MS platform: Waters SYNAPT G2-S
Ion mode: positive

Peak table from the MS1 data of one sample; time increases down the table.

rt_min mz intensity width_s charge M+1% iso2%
4.96 393.2149 1.8e3 56 - - -
4.96 496.2568 1.6e3 47 - - -
4.96 584.2944 1.5e3 64 - - -
4.96 600.3029 1.3e3 30 - - -
5.02 686.7631 7.5e3 21 2 107 -
5.02 464.7742 6.4e3 16 - - -
5.02 640.2551 5.9e3 21 - - -
5.02 551.3000 5.7e3 21 - - -
5.02 666.2863 5.4e3 25 - - -
5.02 710.2672 4.1e3 21 - - -
5.02 642.3016 3.2e3 38 - - -
5.02 573.2851 2.4e3 81 - - -
5.02 635.3172 2.1e3 93 - - -
5.02 462.2519 1.9e3 21 - - -
5.02 659.8238 1.9e3 42 - - -
5.02 647.3183 1.9e3 26 - - -
5.02 519.1123 1.8e3 68 - - -
5.02 431.2295 1.8e3 63 - - -
5.02 622.3301 1.4e3 30 - - -
5.02 587.2765 1.3e3 38 - - -
5.02 553.2819 1.2e3 47 - - -
5.02 114.0917 1.1e3 26 - - -
5.02 447.2305 1.0e3 38 - - -
5.02 655.3175 1.0e3 16 - - -
5.02 496.2324 1.0e3 30 - - -
5.10 472.2676 7.4e3 17 - - -
5.10 657.3235 3.3e3 22 - - -
5.10 595.2881 2.0e3 42 - - -
5.10 500.2457 1.6e3 47 - - -
5.10 629.3044 1.3e3 26 - - -
5.10 326.2056 1.3e3 21 - - -
5.10 458.2456 1.1e3 17 - - -
5.10 429.2356 1.0e3 33 - - -
5.16 542.2637 2.6e3 51 - - -
5.16 538.2651 1.5e3 30 - - -
5.16 357.2125 1.4e3 30 - - -
5.16 501.2631 1.2e3 38 - - -
5.16 225.1093 1.1e3 46 - - -
5.24 536.2780 2.9e3 43 - - -
5.24 551.2739 2.2e3 35 - - -
